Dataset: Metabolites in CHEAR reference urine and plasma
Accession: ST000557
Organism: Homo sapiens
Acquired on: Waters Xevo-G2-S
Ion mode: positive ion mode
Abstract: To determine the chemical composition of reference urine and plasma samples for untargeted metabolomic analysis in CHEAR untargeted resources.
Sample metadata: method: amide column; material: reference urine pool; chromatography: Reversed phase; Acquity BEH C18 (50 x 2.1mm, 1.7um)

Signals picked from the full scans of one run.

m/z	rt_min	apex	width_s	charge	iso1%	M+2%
319.165	1.82	2.3e3	7	-	-	-
138.092	1.82	2.2e3	10	-	-	-
204.124	1.84	2.7e4	6	1	9	-
148.113	1.84	2.7e3	7	-	-	-
86.097	1.84	1.9e3	5	-	-	-
110.061	1.84	1.8e3	14	-	-	-
185.129	1.86	4.1e4	9	1	9	-
126.091	1.86	6.7e3	11	-	-	-
340.187	1.86	6.4e3	9	-	-	-
271.165	1.86	6.0e3	5	-	-	-
76.076	1.86	5.9e3	5	-	-	-
260.198	1.86	4.7e3	4	-	-	-
400.219	1.87	7.6e3	6	1	16	-
146.082	1.87	3.8e3	11	-	-	-
350.200	1.87	1.6e3	9	-	-	-
153.066	1.89	1.8e4	14	-	-	-
243.135	1.89	7.5e3	5	1	18	-
355.161	1.89	5.6e3	5	-	-	-
444.245	1.89	5.1e3	8	-	-	-
377.139	1.89	4.3e3	9	-	-	-
356.192	1.89	4.2e3	5	-	-	-
488.268	1.89	3.0e3	6	-	-	-
311.134	1.89	2.2e3	4	-	-	-
444.220	1.89	1.9e3	8	-	-	-
177.066	1.89	1.6e3	6	-	-	-
136.039	1.91	6.4e3	8	-	-	-
247.108	1.91	5.5e3	5	-	-	-
421.167	1.91	3.1e3	5	-	-	-
416.199	1.91	2.8e3	4	-	-	-
154.050	1.91	2.8e3	9	-	-	-
287.099	1.91	2.6e3	11	-	-	-
265.119	1.93	2.5e5	9	1	13	2
130.050	1.93	1.9e4	10	-	-	-
248.092	1.93	1.5e4	9	1	15	-
529.231	1.93	5.1e3	8	-	-	-
129.067	1.93	2.4e3	20	-	-	-
136.076	1.93	2.1e3	8	-	-	-
399.192	1.93	2.0e3	6	-	-	-
116.070	1.98	2.0e3	6	-	-	-
183.114	2.00	2.6e3	10	-	-	-
120.066	2.01	1.5e4	9	-	-	-
130.159	2.01	1.4e4	6	-	-	-
151.062	2.01	1.2e4	8	-	-	-
220.068	2.01	3.1e3	6	-	-	-
264.198	2.01	2.7e3	4	-	-	-
313.085	2.03	1.3e4	6	-	-	-
302.233	2.03	7.0e3	9	-	-	-
272.166	2.03	6.4e3	4	-	-	-
300.218	2.03	5.9e3	5	-	-	-
232.027	2.03	5.9e3	7	-	-	-
152.068	2.03	5.9e3	7	-	-	-
314.233	2.03	5.5e3	9	-	-	-
86.061	2.03	2.0e3	7	-	-	-
356.244	2.03	1.7e3	9	-	-	-
231.127	2.03	1.7e3	7	-	-	-
304.130	2.05	1.2e4	9	-	-	-
205.080	2.05	8.5e3	7	-	-	-
312.218	2.05	6.2e3	10	1	15	-
358.259	2.05	4.1e3	11	1	17	-
231.133	2.05	3.1e3	5	-	-	-
130.067	2.05	2.4e3	9	-	-	-
167.057	2.06	4.5e3	12	-	-	-
372.184	2.06	1.8e3	10	-	-	-
416.192	2.08	1.9e4	4	1	26	-
459.200	2.08	3.5e3	12	-	-	-
217.119	2.10	1.8e4	6	1	13	-
302.197	2.10	3.2e3	8	-	-	-
195.134	2.10	2.5e3	10	-	-	-
244.153	2.10	2.4e3	13	-	-	-
287.157	2.10	2.0e3	8	1	27	-
328.204	2.10	1.7e3	7	-	-	-
286.202	2.11	2.8e4	9	-	-	-
310.202	2.11	2.3e4	10	-	-	-
182.118	2.11	5.6e3	10	-	-	-
292.183	2.11	3.6e3	7	-	-	-
166.123	2.11	3.0e3	13	-	-	-
162.076	2.11	2.2e3	11	-	-	-
328.210	2.11	2.2e3	12	-	-	-
144.983	2.11	2.1e3	5	-	-	-
417.045	2.11	2.1e3	6	-	-	-
171.087	2.11	2.0e3	9	-	-	-
360.979	2.11	1.9e3	6	-	-	-
121.040	2.11	1.9e3	11	-	-	-
288.198	2.11	1.6e3	8	-	-	-
200.129	2.13	5.8e4	8	1	10	-
94.066	2.13	2.6e4	7	1	6	-
430.171	2.13	1.2e4	6	1	24	6
246.170	2.13	9.5e3	8	-	-	-
330.228	2.13	5.4e3	10	-	-	-
358.981	2.13	3.9e3	9	-	-	-
241.153	2.13	2.4e3	7	-	-	-
152.107	2.13	2.1e3	9	-	-	-
250.181	2.13	2.0e3	8	-	-	-
232.154	2.15	2.5e4	7	1	11	-
458.202	2.15	5.1e3	8	-	-	-
244.157	2.15	4.6e3	8	-	-	-
168.103	2.15	4.1e3	10	-	-	-
398.149	2.15	3.0e3	9	1	27	-
218.138	2.15	2.3e3	14	-	-	-
176.070	2.15	2.0e3	6	-	-	-
268.190	2.15	1.8e3	8	-	-	-
164.107	2.15	1.8e3	8	-	-	-
290.140	2.16	1.0e5	6	1	16	1
365.208	2.16	5.2e4	4	1	19	-
281.113	2.16	8.6e3	8	1	14	-
116.107	2.16	6.9e3	7	-	-	-
124.076	2.16	4.1e3	8	-	-	-
148.112	2.16	3.8e3	19	-	-	-
150.091	2.16	3.7e3	6	-	-	-
168.100	2.16	2.9e3	9	-	-	-
138.092	2.16	2.8e3	8	-	-	-
205.127	2.16	2.7e3	34	-	-	-
151.144	2.18	2.2e4	5	-	-	-
282.064	2.18	5.0e3	5	-	-	-
355.152	2.18	2.7e3	6	-	-	-
114.092	2.18	1.6e3	7	-	-	-
227.102	2.20	3.3e3	8	-	-	-
464.192	2.22	5.3e3	6	-	-	-
230.157	2.22	4.4e3	17	-	-	-
197.074	2.22	2.5e3	8	-	-	-
245.094	2.22	2.2e3	7	-	-	-
189.087	2.24	8.2e3	6	1	16	-
151.062	2.24	8.2e3	6	1	14	-
130.050	2.24	7.3e3	7	-	-	-
301.140	2.24	6.9e3	5	-	-	-
283.103	2.24	2.7e3	4	-	-	-
260.153	2.24	1.7e3	10	-	-	-
184.061	2.25	8.8e3	9	-	-	-
172.058	2.25	2.5e3	6	-	-	-
104.107	2.27	1.1e4	20	1	6	-
256.129	2.27	4.9e3	5	-	-	-
166.050	2.27	2.9e3	9	-	-	-
190.050	2.29	2.1e4	6	1	6	-
160.133	2.29	7.5e3	29	-	-	-
454.208	2.29	4.8e3	8	1	17	-
185.071	2.29	2.7e3	6	-	-	-
232.129	2.30	1.0e4	7	-	-	-
215.102	2.30	6.0e3	4	1	13	8
146.118	2.30	2.8e3	28	-	-	-
163.041	2.30	2.1e3	5	-	-	-
193.097	2.32	2.1e4	7	1	8	-
181.052	2.32	6.2e3	5	-	-	-
257.114	2.34	1.4e4	5	-	-	-
137.046	2.37	3.1e4	6	1	8	6
201.087	2.37	5.7e3	5	-	-	-
464.142	2.39	2.5e4	6	1	21	2
218.113	2.39	6.8e3	6	-	-	-
152.071	2.42	2.8e4	8	1	9	-
388.136	2.42	1.8e4	8	1	15	-
328.104	2.42	1.6e4	7	1	16	-
373.160	2.42	1.3e4	8	-	-	-
345.130	2.42	8.5e3	7	-	-	-
415.042	2.42	5.2e3	6	-	-	-
655.202	2.42	4.4e3	6	-	-	-
360.981	2.42	3.3e3	6	-	-	-
417.040	2.42	3.1e3	5	-	-	-
100.076	2.42	1.9e3	5	-	-	-
217.154	2.44	2.8e4	5	-	-	-
142.087	2.44	1.8e4	5	-	-	-
144.982	2.44	7.6e3	7	-	-	-
403.170	2.44	6.1e3	6	-	-	-
146.981	2.44	3.5e3	6	-	-	-
290.139	2.46	6.4e4	4	1	15	-
365.207	2.46	2.4e4	3	-	-	-
130.159	2.46	7.5e3	6	-	-	-
310.207	2.46	1.9e3	5	-	-	-
174.124	2.47	1.2e4	31	1	7	-
268.153	2.47	6.9e3	5	1	17	-
181.072	2.47	6.6e3	3	-	-	-
153.041	2.47	1.8e3	5	-	-	-
151.144	2.49	6.2e4	5	1	6	-
76.076	2.49	1.6e4	8	1	6	-
414.150	2.49	7.0e3	7	-	-	-
110.060	2.49	5.3e3	17	-	-	-
229.155	2.51	6.3e4	19	1	12	-
172.133	2.51	7.5e3	5	-	-	-
143.118	2.51	7.1e3	6	-	-	-
241.155	2.53	8.8e3	9	1	11	-
315.149	2.53	7.6e3	5	-	-	-
130.109	2.55	5.7e4	5	1	7	1
162.113	2.55	5.1e4	5	-	-	-
141.066	2.56	4.5e3	7	-	-	-
243.168	2.56	2.1e3	4	-	-	-
114.067	2.58	3.6e5	6	1	5	-
227.125	2.58	6.2e4	4	-	-	-
146.093	2.60	1.9e3	5	-	-	-
144.102	2.61	4.6e5	5	1	7	-
137.071	2.61	2.3e4	5	-	-	-
158.117	2.61	1.9e3	6	-	-	-
219.170	2.61	1.7e3	5	-	-	-
152.023	2.63	5.4e3	5	-	-	-
118.087	2.65	4.0e4	5	1	6	-
138.055	2.65	2.1e4	4	1	9	-
132.076	2.66	6.3e3	5	-	-	-
484.556	2.68	2.4e3	6	-	-	-
1004.086	2.68	1.8e3	6	-	-	-
112.896	2.70	4.2e3	9	-	-	-
560.485	2.70	2.4e3	6	-	-	-
784.288	2.70	1.9e3	6	-	-	-
334.693	2.70	1.6e3	8	-	-	-
